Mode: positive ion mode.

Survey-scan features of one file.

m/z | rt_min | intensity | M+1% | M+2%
359.151 | 7.20 | 1.2e4 | 24 | -
804.547 | 7.20 | 5.1e3 | - | -
666.479 | 7.20 | 4.1e3 | 39 | -
357.144 | 7.20 | 4.0e3 | - | -
567.271 | 7.21 | 6.3e3 | - | -
267.210 | 7.21 | 5.3e3 | - | -
422.728 | 7.21 | 4.0e3 | - | -
502.260 | 7.21 | 1.2e4 | - | -
496.288 | 7.21 | 3.9e3 | 78 | -
735.415 | 7.22 | 1.6e4 | 41 | -
463.252 | 7.22 | 9.5e3 | - | -
744.587 | 7.22 | 5.8e3 | 47 | -
447.282 | 7.22 | 5.3e3 | - | -
514.265 | 7.22 | 3.8e3 | - | -
479.242 | 7.22 | 3.7e3 | - | -
484.251 | 7.22 | 2.1e4 | - | -
471.920 | 7.22 | 1.3e4 | - | -
478.320 | 7.22 | 1.3e4 | 31 | -
716.592 | 7.22 | 1.3e4 | 51 | 23
987.567 | 7.22 | 1.2e4 | 49 | 64
261.643 | 7.22 | 1.1e4 | - | -
463.258 | 7.22 | 9.3e3 | - | -
760.868 | 7.22 | 9.2e3 | - | -
513.265 | 7.22 | 5.8e3 | 59 | -
504.779 | 7.22 | 5.8e3 | 37 | -
744.574 | 7.22 | 5.5e3 | - | -
632.430 | 7.22 | 5.2e3 | 74 | -
487.305 | 7.22 | 5.2e3 | 36 | -
273.156 | 7.22 | 3.7e3 | - | -
561.253 | 7.22 | 3.6e3 | - | -
812.611 | 7.22 | 3.4e3 | - | -
469.115 | 7.23 | 2.7e4 | - | -
477.313 | 7.23 | 2.7e4 | 38 | -
450.332 | 7.23 | 2.6e4 | 23 | -
253.652 | 7.23 | 2.4e4 | - | -
953.619 | 7.23 | 1.4e4 | 55 | 34
265.166 | 7.23 | 1.3e4 | 41 | -
423.286 | 7.23 | 1.2e4 | 20 | -
282.140 | 7.23 | 1.0e4 | - | -
975.608 | 7.23 | 9.2e3 | 47 | 23
244.654 | 7.23 | 9.1e3 | 39 | -
926.549 | 7.23 | 8.9e3 | 46 | 22
425.302 | 7.23 | 7.6e3 | 26 | -
736.938 | 7.23 | 6.3e3 | 95 | -
991.616 | 7.23 | 6.2e3 | 50 | -
811.668 | 7.23 | 5.3e3 | - | -
717.960 | 7.23 | 4.6e3 | 74 | -
266.174 | 7.23 | 4.6e3 | - | -
525.261 | 7.23 | 3.7e3 | - | -
561.246 | 7.23 | 3.6e3 | - | -
443.222 | 7.23 | 3.6e3 | - | -
427.258 | 7.24 | 4.6e3 | - | -
388.392 | 7.24 | 4.3e3 | 32 | -
274.168 | 7.24 | 6.6e3 | - | -
813.681 | 7.24 | 4.4e3 | 44 | -
508.604 | 7.25 | 1.5e4 | - | -
273.667 | 7.25 | 9.3e3 | - | -
274.171 | 7.25 | 6.1e3 | - | -
510.622 | 7.25 | 1.5e4 | - | -
534.301 | 7.25 | 8.6e3 | - | -
265.670 | 7.25 | 4.6e3 | - | -
665.469 | 7.25 | 4.5e3 | - | -
274.673 | 7.26 | 1.5e4 | 33 | -
733.402 | 7.26 | 7.7e3 | 43 | -
507.330 | 7.26 | 7.5e3 | 48 | -
603.924 | 7.26 | 3.7e3 | 96 | -
379.283 | 7.26 | 3.5e3 | - | -
456.404 | 7.26 | 1.3e4 | 29 | -
473.299 | 7.26 | 6.9e3 | 20 | -
445.117 | 7.26 | 4.2e3 | - | -
741.530 | 7.27 | 5.1e3 | 55 | -
666.474 | 7.27 | 3.9e3 | 35 | -
865.519 | 7.27 | 3.8e3 | 52 | -
535.302 | 7.27 | 3.6e3 | - | -
485.110 | 7.27 | 7.7e3 | 37 | 27
666.483 | 7.27 | 4.5e3 | 31 | -
833.648 | 7.27 | 3.8e3 | - | -
867.543 | 7.28 | 2.2e4 | 43 | 10
197.173 | 7.28 | 1.4e4 | - | -
104.106 | 7.28 | 1.4e4 | - | -
335.150 | 7.28 | 1.1e4 | 21 | 44
482.416 | 7.28 | 4.2e3 | - | -
317.179 | 7.29 | 2.1e4 | 19 | -
301.201 | 7.29 | 4.9e3 | - | -
560.372 | 7.29 | 4.6e3 | 25 | -
261.223 | 7.29 | 7.3e3 | - | -
538.386 | 7.29 | 6.4e3 | 26 | -
598.383 | 7.29 | 4.3e3 | 31 | -
477.229 | 7.29 | 3.7e3 | - | -
217.107 | 7.30 | 5.1e3 | - | -
478.328 | 7.30 | 1.3e4 | 21 | -
751.416 | 7.31 | 5.7e3 | - | -
265.650 | 7.31 | 1.1e4 | 30 | -
487.246 | 7.31 | 5.5e3 | - | -
320.331 | 7.31 | 4.1e3 | - | -
492.572 | 7.32 | 1.4e4 | - | -
625.390 | 7.32 | 7.6e3 | - | -
125.085 | 7.32 | 7.2e3 | - | -
570.275 | 7.32 | 5.5e3 | 24 | -
427.303 | 7.32 | 4.3e3 | - | -
526.428 | 7.32 | 3.6e3 | 24 | -
439.235 | 7.33 | 1.9e4 | 26 | -
534.391 | 7.33 | 7.5e3 | - | -
319.195 | 7.33 | 5.8e3 | 23 | -
189.129 | 7.33 | 5.2e3 | 37 | -
460.272 | 7.33 | 4.2e3 | - | -
459.771 | 7.33 | 3.6e3 | - | -
245.227 | 7.33 | 1.6e4 | 20 | -
355.283 | 7.33 | 1.6e4 | 27 | -
374.257 | 7.33 | 4.8e3 | 48 | -
423.258 | 7.33 | 4.0e3 | - | -
206.106 | 7.33 | 3.6e3 | - | -
536.407 | 7.34 | 1.3e4 | - | -
340.394 | 7.34 | 4.4e3 | - | -
437.195 | 7.35 | 3.8e3 | 27 | -
186.981 | 7.37 | 3.5e3 | - | -
326.306 | 7.37 | 4.7e3 | - | -
214.918 | 7.37 | 3.9e3 | - | -
552.329 | 7.38 | 1.7e4 | 29 | 5
574.310 | 7.38 | 5.3e3 | - | -
134.117 | 7.38 | 3.6e3 | - | -
361.233 | 7.38 | 1.2e4 | - | -
372.271 | 7.38 | 5.1e3 | - | -
229.140 | 7.38 | 4.7e3 | - | -
337.104 | 7.38 | 3.5e3 | - | -
225.911 | 7.39 | 6.6e3 | - | -
625.396 | 7.39 | 6.2e3 | - | -
503.274 | 7.39 | 4.1e3 | - | -
709.491 | 7.39 | 3.5e3 | - | -
400.768 | 7.39 | 3.4e3 | - | -
217.107 | 7.39 | 5.8e3 | - | -
125.083 | 7.40 | 7.9e3 | - | -
472.359 | 7.40 | 4.1e3 | - | -
362.236 | 7.40 | 3.6e3 | - | -
399.769 | 7.40 | 1.5e4 | - | -
184.985 | 7.40 | 8.9e3 | - | -
143.959 | 7.40 | 7.2e3 | - | -
185.115 | 7.40 | 5.0e3 | - | -
428.334 | 7.40 | 5.0e3 | - | -
450.296 | 7.40 | 4.4e3 | - | -
735.414 | 7.41 | 1.2e4 | 39 | 12
496.340 | 7.41 | 8.3e3 | 22 | -
372.272 | 7.41 | 4.9e3 | - | -
265.650 | 7.42 | 7.4e3 | 32 | -
530.293 | 7.42 | 4.5e3 | 27 | -
320.330 | 7.42 | 3.6e3 | - | -
492.572 | 7.42 | 8.2e3 | - | -
165.092 | 7.42 | 3.7e3 | - | -
516.344 | 7.42 | 3.7e3 | - | -
166.106 | 7.42 | 3.4e3 | - | -
308.190 | 7.43 | 4.4e3 | - | -
487.247 | 7.43 | 3.8e3 | - | -
538.385 | 7.43 | 1.9e4 | 24 | -
560.371 | 7.43 | 8.3e3 | 30 | -
369.186 | 7.44 | 5.5e3 | - | -
730.524 | 7.44 | 4.8e3 | - | -
536.408 | 7.46 | 1.0e4 | - | -
351.218 | 7.46 | 2.8e4 | 30 | 15
329.577 | 7.46 | 1.7e4 | - | -
293.225 | 7.46 | 1.6e4 | 25 | -
435.180 | 7.46 | 8.3e3 | 28 | -
782.848 | 7.46 | 6.8e3 | - | -
717.410 | 7.46 | 6.3e3 | 41 | -
735.387 | 7.46 | 5.9e3 | 40 | 42
247.167 | 7.46 | 4.8e3 | - | -
389.171 | 7.46 | 4.8e3 | - | -
128.062 | 7.46 | 4.5e3 | - | -
115.054 | 7.46 | 4.5e3 | - | -
666.480 | 7.46 | 4.3e3 | - | -
558.389 | 7.46 | 4.1e3 | - | -
540.341 | 7.46 | 3.9e3 | - | -
382.165 | 7.46 | 3.7e3 | - | -
452.170 | 7.46 | 3.7e3 | - | -
287.201 | 7.46 | 3.5e3 | - | -
383.165 | 7.47 | 7.8e3 | 19 | -
728.569 | 7.47 | 7.8e3 | - | -
259.170 | 7.47 | 6.2e3 | 17 | -
269.227 | 7.47 | 5.6e3 | - | -
217.104 | 7.47 | 5.4e3 | - | -
807.571 | 7.47 | 5.3e3 | - | -
723.493 | 7.47 | 4.5e3 | - | -
245.151 | 7.47 | 4.2e3 | - | -
623.343 | 7.47 | 4.0e3 | 33 | -
805.552 | 7.47 | 3.8e3 | - | -
273.183 | 7.47 | 3.8e3 | - | -
757.542 | 7.47 | 3.7e3 | - | -
757.555 | 7.47 | 3.7e3 | - | -
510.317 | 7.48 | 5.9e3 | - | -
305.248 | 7.48 | 2.4e4 | 17 | -
502.325 | 7.49 | 5.8e3 | - | -
229.139 | 7.49 | 4.9e3 | - | -
491.275 | 7.49 | 1.8e4 | - | -
621.437 | 7.49 | 8.8e3 | 25 | -
562.426 | 7.49 | 5.2e3 | 34 | -
184.985 | 7.50 | 7.4e3 | - | -
142.986 | 7.50 | 5.1e3 | - | -
133.064 | 7.50 | 3.7e3 | - | -
280.099 | 7.51 | 7.0e3 | - | -
310.309 | 7.51 | 5.6e3 | - | -
132.054 | 7.51 | 3.4e3 | - | -
